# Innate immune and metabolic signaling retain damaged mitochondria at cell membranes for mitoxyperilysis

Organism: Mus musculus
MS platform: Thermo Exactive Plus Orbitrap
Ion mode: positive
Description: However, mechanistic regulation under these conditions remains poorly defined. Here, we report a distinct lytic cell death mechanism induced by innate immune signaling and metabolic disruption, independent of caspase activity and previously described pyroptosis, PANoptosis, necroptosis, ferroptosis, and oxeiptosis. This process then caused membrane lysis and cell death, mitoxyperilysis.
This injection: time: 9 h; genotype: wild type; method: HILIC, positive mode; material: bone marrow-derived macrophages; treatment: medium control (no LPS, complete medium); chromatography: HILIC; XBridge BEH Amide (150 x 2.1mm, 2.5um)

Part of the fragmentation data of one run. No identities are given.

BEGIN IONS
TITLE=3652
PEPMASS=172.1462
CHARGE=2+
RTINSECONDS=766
55.0546 52
56.0579 41
58.0654 999
59.0624 59
59.0687 468
96.0808 85
97.0841 170
113.1073 33
114.0914 31
114.1107 77
115.0947 40
154.1419 127
155.1259 310
END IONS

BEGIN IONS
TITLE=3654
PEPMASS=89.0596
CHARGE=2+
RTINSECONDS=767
52.8086 26
58.0290 25
58.6769 26
67.8520 25
68.3277 23
68.5505 25
69.5497 25
70.4970 25
70.9021 22
72.0445 37
72.0808 26
72.9372 62
74.9976 27
75.6193 24
87.0041 447
89.0597 999
90.9477 128
91.6221 27
96.0093 25
99.9479 34
108.6656 27
108.9583 64
END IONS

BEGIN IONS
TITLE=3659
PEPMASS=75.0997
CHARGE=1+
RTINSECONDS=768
74.9310 14
75.0634 5
75.0998 999
END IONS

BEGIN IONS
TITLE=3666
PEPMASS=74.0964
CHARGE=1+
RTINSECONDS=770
74.0600 9
74.0964 999
END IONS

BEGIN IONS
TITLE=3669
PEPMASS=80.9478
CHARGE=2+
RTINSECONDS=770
50.2544 12
51.6056 12
51.7842 14
53.0389 23
53.6249 11
54.0341 107
54.7180 15
55.7656 11
56.4258 14
61.0241 15
62.6149 15
66.8992 14
67.6297 12
70.2043 13
73.7387 14
74.1634 15
74.7864 14
77.0469 13
78.6376 14
79.0543 158
80.9479 999
86.5179 14
END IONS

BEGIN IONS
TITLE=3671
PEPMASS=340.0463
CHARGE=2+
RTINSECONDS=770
55.0545 672
57.0338 353
57.0701 311
59.0605 145
67.0543 277
69.0700 999
70.0733 178
71.0372 186
71.0855 190
73.0341 174
81.0699 283
83.0854 693
95.0855 578
96.0887 143
97.1012 610
109.1012 138
130.2681 129
142.7318 139
177.5108 127
190.0163 153
280.6194 181
293.6463 165
END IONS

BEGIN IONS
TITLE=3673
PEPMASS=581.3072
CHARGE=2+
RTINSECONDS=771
55.0545 56
57.0338 39
57.0702 48
67.0543 97
69.0700 146
81.0699 153
83.0855 160
93.0699 41
95.0855 180
97.1012 116
98.9841 372
107.0855 44
109.0284 50
109.1012 112
111.1168 45
121.1012 121
123.1168 40
135.1168 110
149.1325 52
155.0104 999
265.2521 44
339.2887 147
END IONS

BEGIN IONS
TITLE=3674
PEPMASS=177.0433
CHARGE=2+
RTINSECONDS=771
59.0493 49
60.0447 146
76.6450 50
88.2619 46
90.0174 58
93.0694 47
96.9950 46
99.8314 45
107.0858 57
116.9719 50
118.9674 69
119.0856 55
121.1011 68
124.6015 46
131.0857 69
135.9262 646
149.0234 212
153.9368 999
159.0060 45
159.0804 113
159.1168 71
162.5585 47
END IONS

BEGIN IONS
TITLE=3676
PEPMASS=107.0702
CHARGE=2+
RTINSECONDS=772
55.7019 30
63.0443 130
79.2517 30
89.0597 999
92.4161 35
99.9425 33
115.1233 35
120.0930 34
END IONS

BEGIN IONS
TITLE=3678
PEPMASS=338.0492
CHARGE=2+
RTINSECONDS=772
53.1842 164
58.0654 204
71.0370 860
77.7666 169
82.1904 185
104.2434 162
108.4818 169
115.4417 192
123.0687 197
125.3366 184
131.9652 187
141.8783 172
154.0863 381
155.0895 443
182.0814 999
182.5484 175
183.0846 740
198.8941 202
204.5745 185
225.0338 184
304.8564 193
312.9033 195
END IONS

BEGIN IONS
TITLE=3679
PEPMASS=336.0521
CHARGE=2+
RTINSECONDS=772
50.6643 178
50.8496 190
55.6151 202
55.7201 211
56.4704 198
60.3446 190
60.9936 197
62.1395 230
63.9627 201
71.0371 999
72.2946 221
115.0754 352
118.5155 254
121.7456 244
125.5708 239
130.6455 251
130.6912 254
171.0222 293
178.0079 324
209.7400 286
244.5960 357
END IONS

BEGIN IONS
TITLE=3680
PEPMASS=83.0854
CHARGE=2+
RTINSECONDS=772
53.0389 37
55.0546 999
83.0855 113
END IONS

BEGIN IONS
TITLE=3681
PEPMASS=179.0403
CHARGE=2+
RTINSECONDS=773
58.0654 229
61.5837 149
69.4787 154
72.0807 999
78.0428 155
86.0963 253
91.9247 169
92.0260 725
93.0698 218
96.8962 183
100.1121 347
109.1015 176
118.8315 152
118.9672 149
119.0855 244
121.0652 223
121.1012 158
137.0961 275
137.9229 610
146.7193 177
155.9334 878
164.0404 351
END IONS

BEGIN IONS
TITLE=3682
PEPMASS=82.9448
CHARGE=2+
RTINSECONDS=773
53.0390 39
55.0546 999
82.9449 89
END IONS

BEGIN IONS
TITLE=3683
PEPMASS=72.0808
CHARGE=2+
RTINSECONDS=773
55.0182 26
55.0546 87
57.0576 25
72.0808 999
END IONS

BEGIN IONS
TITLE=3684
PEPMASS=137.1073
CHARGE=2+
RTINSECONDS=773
81.0698 14
95.0855 14
109.0761 220
109.1013 8
137.1074 999
END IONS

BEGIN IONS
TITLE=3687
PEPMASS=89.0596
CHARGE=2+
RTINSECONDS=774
51.6968 22
52.7264 21
55.4841 21
55.9346 30
62.9899 24
65.6841 26
67.5227 22
72.0444 59
72.0808 70
72.9371 44
75.4960 26
79.0872 28
87.0040 217
87.3901 24
89.0597 999
90.9476 50
96.0093 37
96.5205 25
98.5884 29
108.7723 25
108.9582 30
END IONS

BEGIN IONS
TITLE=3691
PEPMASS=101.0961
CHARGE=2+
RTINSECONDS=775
53.0026 66
55.0546 287
56.0579 41
57.0702 999
59.0494 45
59.0606 68
60.0446 36
84.0889 109
END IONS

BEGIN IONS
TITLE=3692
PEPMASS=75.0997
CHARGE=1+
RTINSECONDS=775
74.9309 17
75.0634 7
75.0998 999
END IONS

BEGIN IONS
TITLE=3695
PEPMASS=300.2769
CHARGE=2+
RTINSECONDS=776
58.0654 999
140.1434 479
263.7329 105
321.2755 74
347.2912 58
348.2861 58
460.4120 197
461.4147 36
486.4280 87
END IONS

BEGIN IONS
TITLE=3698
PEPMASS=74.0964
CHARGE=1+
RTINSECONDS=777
74.0601 8
74.0964 999
END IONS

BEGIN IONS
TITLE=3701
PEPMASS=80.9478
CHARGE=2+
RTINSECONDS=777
52.3599 9
53.0389 29
54.0342 54
54.4136 10
55.0033 11
58.9063 9
60.0741 9
61.2024 10
67.0931 10
73.2329 10
76.8519 10
79.0542 136
80.9479 999
84.4287 14
85.8024 12
87.7885 10
90.1368 11
91.6212 28
91.6236 18
97.3085 11
END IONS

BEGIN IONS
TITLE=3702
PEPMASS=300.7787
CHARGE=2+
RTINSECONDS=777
58.0654 999
59.0687 42
140.1434 460
141.1467 57
263.7329 68
264.2344 46
321.2756 68
347.2912 45
348.2859 52
460.4119 155
461.4153 83
486.4278 65
487.4311 39
END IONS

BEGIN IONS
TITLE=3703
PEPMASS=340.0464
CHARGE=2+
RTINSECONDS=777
55.0546 250
57.0701 256
59.0607 238
67.4050 239
69.0699 271
71.0372 999
73.0341 615
73.6555 284
88.6466 245
91.6218 342
95.0855 243
97.1012 249
101.2656 243
121.8351 284
163.5796 244
166.0475 326
166.0865 266
168.6626 293
203.1377 260
292.7216 295
315.8268 256
321.5296 257
END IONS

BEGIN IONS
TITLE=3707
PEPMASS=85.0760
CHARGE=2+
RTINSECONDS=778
53.8673 25
56.7189 24
57.0702 26
59.5332 25
60.8135 29
63.2738 24
65.4679 24
65.5388 25
67.0544 46
67.6124 29
68.0497 67
70.4526 25
71.1418 26
85.0760 999
87.4148 27
92.6268 26
END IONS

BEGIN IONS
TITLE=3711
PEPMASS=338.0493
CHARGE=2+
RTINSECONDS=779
54.9492 218
56.9184 224
71.0371 999
73.3351 222
76.1359 211
81.0504 209
114.9074 243
117.8686 213
122.2209 220
146.3963 250
160.4655 263
168.8120 226
182.0815 597
183.0855 290
191.4905 286
196.0870 243
214.3457 277
224.4177 267
245.9694 280
262.4409 284
303.7738 247
358.0817 292
END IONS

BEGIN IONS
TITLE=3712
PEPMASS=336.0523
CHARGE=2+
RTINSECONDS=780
53.7749 429
53.8524 406
54.1407 420
56.8136 439
61.1396 418
62.0520 420
62.1522 422
66.1500 420
66.9319 411
71.0372 894
91.6219 999
92.7381 468
93.8127 528
99.2965 565
99.8791 435
104.3522 648
111.4354 495
154.5692 494
191.8064 629
199.1899 620
250.0423 731
306.8807 685
END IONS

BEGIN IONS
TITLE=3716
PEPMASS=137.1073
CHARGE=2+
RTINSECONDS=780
81.0699 9
95.0855 14
96.0808 7
109.0761 206
137.1074 999
END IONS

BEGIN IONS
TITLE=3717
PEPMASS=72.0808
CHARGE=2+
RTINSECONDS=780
55.0182 43
55.0546 88
57.0576 37
72.0808 999
END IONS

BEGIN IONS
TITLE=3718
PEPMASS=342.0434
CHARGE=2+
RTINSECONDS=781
70.0652 999
73.0341 61
86.0964 279
170.5231 30
179.1114 37
183.1493 128
183.4345 31
229.1544 791
291.6131 32
353.1956 33
END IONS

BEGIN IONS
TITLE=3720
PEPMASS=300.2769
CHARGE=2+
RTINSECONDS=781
58.0654 999
140.1434 493
263.7328 107
321.2755 86
347.2912 61
348.2860 63
460.4120 213
461.4152 36
486.4275 99
END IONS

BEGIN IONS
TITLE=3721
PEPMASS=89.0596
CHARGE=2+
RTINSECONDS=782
50.3139 25
54.3653 18
58.0289 26
61.0109 32
62.1023 19
72.0443 62
72.0807 61
72.9371 47
75.4958 35
76.2765 22
77.9987 34
87.0041 213
89.0597 999
90.9478 31
91.6225 38
91.7363 24
93.6021 27
100.3872 24
102.3975 28
102.8276 25
END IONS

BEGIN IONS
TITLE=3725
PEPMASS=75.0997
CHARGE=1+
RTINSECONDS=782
74.9309 17
75.0634 5
75.0998 999
END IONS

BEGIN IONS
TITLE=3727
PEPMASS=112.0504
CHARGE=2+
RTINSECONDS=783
69.0448 31
70.9578 6
94.0399 7
95.0240 83
112.0506 999
END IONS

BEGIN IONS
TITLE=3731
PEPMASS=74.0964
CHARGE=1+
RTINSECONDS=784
74.0601 8
74.0964 999
END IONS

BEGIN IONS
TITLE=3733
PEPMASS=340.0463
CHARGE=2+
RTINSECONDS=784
51.5934 196
52.2627 180
52.9804 163
56.1075 204
71.0371 999
71.2439 174
73.0341 344
77.3424 223
87.9054 187
96.9215 194
108.6251 220
115.9024 212
152.6082 219
195.4123 311
196.9225 249
211.3895 242
309.1901 227
354.1940 226
357.8860 248
363.6548 297
END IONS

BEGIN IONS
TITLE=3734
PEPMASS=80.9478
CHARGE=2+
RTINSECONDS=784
53.0390 17
54.0341 113
55.0724 12
55.2180 14
60.1006 11
78.2888 14
78.8563 12
79.0542 187
80.9479 999
90.3061 13
90.4184 16
END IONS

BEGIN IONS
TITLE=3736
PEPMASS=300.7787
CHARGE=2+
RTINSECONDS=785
58.0654 999
59.0687 47
140.1434 458
141.1467 60
263.7328 73
264.2345 54
321.2755 69
347.2912 50
348.2859 55
460.4119 144
461.4153 85
486.4280 71
487.4308 42
END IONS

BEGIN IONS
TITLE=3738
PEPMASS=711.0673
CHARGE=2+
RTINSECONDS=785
71.0371 133
88.0636 94
91.6206 59
91.6237 74
177.0435 999
179.0405 648
283.0493 105
285.0461 157
287.0440 53
END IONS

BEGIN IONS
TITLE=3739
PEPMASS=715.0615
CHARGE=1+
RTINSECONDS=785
71.0370 108
88.0636 68
177.0435 646
179.0406 999
181.0376 347
232.0442 30
285.0468 137
287.0440 156
338.0494 32
340.0473 34
END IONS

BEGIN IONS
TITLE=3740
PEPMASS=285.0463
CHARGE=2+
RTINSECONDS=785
57.0702 72
58.0654 44
67.0543 31
69.0699 45
71.0855 44
81.0699 84
83.0855 107
85.1012 39
95.0855 116
97.1011 85
109.1011 88
123.1169 46
153.0408 999
267.2100 31
END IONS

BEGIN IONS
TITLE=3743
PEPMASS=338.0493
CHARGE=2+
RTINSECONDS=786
67.5086 120
71.0371 999
73.0341 189
81.2984 117
91.6217 180
96.9951 153
117.6399 132
123.6616 156
128.3429 132
141.6044 143
152.0327 127
179.0406 156
182.0814 192
183.0844 234
215.3331 154
218.2420 162
218.8382 167
229.5724 159
230.5812 140
312.3717 150
314.4903 156
323.0383 157
END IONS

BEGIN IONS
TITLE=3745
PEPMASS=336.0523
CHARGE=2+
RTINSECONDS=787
51.6775 207
62.3557 217
70.7137 212
71.0372 999
72.0349 204
72.9674 194
74.8558 214
79.0367 224
90.1462 227
91.6220 387
110.6376 229
113.2494 269
115.0895 241
145.8092 271
208.6586 257
234.9660 259
242.0315 276
246.7597 258
264.4258 240
281.2243 270
END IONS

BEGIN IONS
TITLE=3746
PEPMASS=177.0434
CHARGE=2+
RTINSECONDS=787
59.0494 56
70.5352 51
81.8321 45
94.0651 95
94.8989 58
94.9008 60
106.4487 50
107.0856 63
109.2392 45
115.5853 48
116.7029 46
117.8790 45
120.0807 75
126.4990 45
131.0855 78
135.9262 500
149.0235 117
153.9370 999
156.9275 56
159.0807 88
159.1173 67
171.9480 73
END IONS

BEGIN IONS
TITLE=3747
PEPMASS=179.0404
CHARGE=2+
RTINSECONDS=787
58.0653 611
72.0809 999
73.6021 119
86.0962 117
92.0260 621
100.1121 874
107.5834 118
113.5968 116
119.0854 184
120.9651 124
121.0646 117
121.1012 164
133.1011 212
134.0731 440
137.0822 146
137.0963 201
137.9229 214
151.1116 165
155.9331 895
161.0963 154
164.0401 242
175.3615 114
END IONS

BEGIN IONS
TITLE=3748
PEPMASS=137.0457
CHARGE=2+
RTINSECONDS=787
94.0399 11
109.0760 30
110.0348 18
119.0352 10
137.0458 999
END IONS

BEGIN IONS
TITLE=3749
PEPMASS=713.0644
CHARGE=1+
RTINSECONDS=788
71.0371 130
73.0342 44
88.0636 83
177.0436 876
179.0406 999
181.0377 170
283.0492 79
285.0471 167
287.0434 78
340.0466 51
END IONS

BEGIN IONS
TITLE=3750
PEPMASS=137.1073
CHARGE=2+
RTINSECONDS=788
94.0400 87
109.0761 222
110.0349 154
119.0353 95
137.1074 999
END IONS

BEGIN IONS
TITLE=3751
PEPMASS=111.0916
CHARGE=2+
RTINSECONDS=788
55.0181 11
55.0546 18
68.0496 71
68.9972 90
69.0700 41
70.0652 128
82.0526 15
83.0604 74
88.0043 18
93.0699 8
94.0651 9
97.0095 16
111.0917 999
115.9641 7
END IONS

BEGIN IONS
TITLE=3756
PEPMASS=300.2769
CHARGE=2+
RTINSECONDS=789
58.0654 999
140.1434 484
207.6708 34
263.7328 105
321.2754 70
347.2909 62
348.2864 72
460.4119 207
461.4149 35
486.4278 98
END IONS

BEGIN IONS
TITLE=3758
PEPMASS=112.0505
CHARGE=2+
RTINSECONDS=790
69.0448 32
94.0400 9
95.0240 82
112.0505 999
END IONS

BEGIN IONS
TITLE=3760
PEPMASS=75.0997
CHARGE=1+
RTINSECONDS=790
74.9309 19
75.0634 6
75.0998 999
END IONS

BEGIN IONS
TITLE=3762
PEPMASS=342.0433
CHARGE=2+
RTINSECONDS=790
70.0652 155
74.0964 999
86.0965 39
137.0459 260
229.1543 143
END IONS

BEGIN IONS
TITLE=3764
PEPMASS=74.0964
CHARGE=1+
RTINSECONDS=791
74.0601 12
74.0965 999
END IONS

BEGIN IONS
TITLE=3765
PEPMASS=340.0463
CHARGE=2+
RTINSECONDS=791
57.4273 180
71.0371 999
73.0341 360
89.1547 222
89.6160 241
91.6217 658
96.0053 185
101.0231 200
105.1830 195
123.3590 186
132.4493 225
167.7747 210
171.8734 213
176.1846 207
178.1416 204
212.5419 226
220.9263 238
228.6960 228
309.0748 214
315.9380 211
333.5284 228
355.5174 291
END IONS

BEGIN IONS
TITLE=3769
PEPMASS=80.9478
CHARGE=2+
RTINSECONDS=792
53.0389 31
54.0342 126
55.4627 13
58.3924 12
58.8739 12
63.1342 13
67.8533 13
79.0543 189
80.9479 999
86.1625 14
91.6234 14
92.4063 14
99.8870 14
END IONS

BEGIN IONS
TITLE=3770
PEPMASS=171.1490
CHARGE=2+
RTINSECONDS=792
55.0546 46
58.0654 272
72.0445 399
72.0809 37
83.0855 102
89.0710 567
96.0808 51
111.0918 29
112.0951 57
147.9452 21
153.1388 21
154.1227 58
171.1493 999
END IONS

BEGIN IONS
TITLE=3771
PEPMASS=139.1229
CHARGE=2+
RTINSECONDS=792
68.0496 133
68.9972 69
70.0652 48
72.0809 42
79.0542 7
80.9479 51
81.0699 10
84.0808 7
93.0699 11
94.0651 19
96.0808 36
97.0647 10
97.0761 75
98.0965 146
110.0838 8
111.0077 46
111.0554 7
111.0917 72
121.1012 7
122.0964 25
139.1231 999
END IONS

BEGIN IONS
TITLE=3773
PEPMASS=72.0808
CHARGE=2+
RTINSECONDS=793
55.0546 89
57.0576 35
72.0808 999
END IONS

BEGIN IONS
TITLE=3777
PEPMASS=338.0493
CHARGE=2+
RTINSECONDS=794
71.0371 999
73.0340 182
92.6839 144
94.5461 144
100.4310 141
114.4575 149
115.8342 141
121.1627 135
126.5536 137
147.5895 137
158.9005 144
161.9991 147
179.0402 175
182.0816 608
183.0842 156
224.0876 158
233.7737 157
235.8159 180
250.5343 160
252.3306 176
265.2306 161
310.3001 170
END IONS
